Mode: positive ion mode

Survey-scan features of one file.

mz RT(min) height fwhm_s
659.361 13.10 3.9e1 3
154.969 13.10 3.5e1 4
165.993 13.12 3.3e1 6
128.957 13.12 2.0e1 6
101.068 13.12 1.6e1 5
261.215 13.13 1.2e1 6
258.899 13.13 1.1e1 4
154.977 13.14 4.9e1 5
297.250 13.14 1.6e1 4
101.505 13.14 9.1e0 9
364.316 13.15 1.0e1 4
101.971 13.15 5.1e0 4
335.267 13.16 4.9e1 3
113.969 13.16 4.3e1 9
158.974 13.16 3.5e1 5
178.995 13.16 1.7e1 5
140.957 13.17 2.4e1 7
100.013 13.17 2.3e1 8
526.444 13.17 4.2e1 4
115.969 13.17 3.9e1 33
363.313 13.17 1.8e1 5
340.367 13.17 1.6e1 4
126.975 13.17 1.1e1 6
114.020 13.17 1.0e1 4
113.017 13.18 3.3e1 9
575.437 13.18 2.8e1 6
553.423 13.18 9.9e0 5
117.969 13.19 1.2e1 6
166.970 13.19 1.0e1 5
149.029 13.19 7.8e0 6
532.278 13.20 3.1e1 5
313.929 13.20 1.7e1 3
413.253 13.20 6.6e0 4
607.623 13.20 4.1e0 3
143.969 13.21 5.7e1 5
153.963 13.21 1.5e1 6
473.142 13.21 1.0e1 2
158.967 13.23 3.6e1 6
570.458 13.23 2.2e1 5
163.998 13.23 9.1e0 6
182.974 13.24 8.1e1 5
154.966 13.25 2.7e1 5
338.292 13.26 7.7e1 5
496.450 13.26 8.1e0 4
112.966 13.27 7.1e0 6
509.299 13.28 8.4e1 7
223.997 13.28 5.5e1 15
186.977 13.28 4.9e1 7
112.521 13.29 3.8e1 7
604.213 13.29 3.0e1 9
482.407 13.29 2.5e1 6
489.146 13.29 6.1e0 9
336.287 13.30 1.2e1 5
151.981 13.30 1.1e1 4
166.984 13.30 7.2e0 4
101.508 13.31 2.0e1 2
594.618 13.31 1.1e1 5
186.000 13.32 7.1e0 4
124.973 13.32 5.6e0 5
144.995 13.33 1.4e1 4
534.500 13.33 7.1e0 3
110.020 13.33 4.2e1 16
496.436 13.33 1.0e1 5
471.164 13.33 9.1e0 5
532.266 13.34 3.1e1 6
243.893 13.36 3.1e1 4
112.518 13.36 3.1e1 10
117.965 13.36 1.5e1 3
196.002 13.37 2.1e1 5
145.952 13.37 1.5e1 5
145.975 13.37 1.3e1 3
553.231 13.37 8.2e0 5
565.218 13.38 3.3e1 3
108.961 13.38 1.6e1 7
284.927 13.38 1.4e1 4
225.003 13.38 1.0e1 5
527.447 13.39 1.0e1 6
241.886 13.39 2.2e1 4
526.436 13.40 2.9e1 5
114.016 13.40 1.5e1 5
509.298 13.41 6.5e1 9
144.986 13.41 1.3e1 2
182.969 13.43 7.8e1 8
186.974 13.44 3.5e1 6
458.237 13.44 2.4e1 4
100.512 13.44 6.8e1 5
592.573 13.44 1.2e1 5
536.553 13.44 5.1e0 5
244.884 13.44 4.1e0 5
549.505 13.45 7.6e0 5
101.007 13.46 9.9e0 5
532.286 13.47 2.8e1 3
229.150 13.48 1.2e1 4
182.973 13.49 8.4e1 10
114.016 13.49 1.5e1 5
241.893 13.50 2.7e1 4
435.263 13.50 8.2e1 8
165.993 13.50 2.7e1 3
101.511 13.50 1.1e1 6
339.289 13.51 2.7e1 4
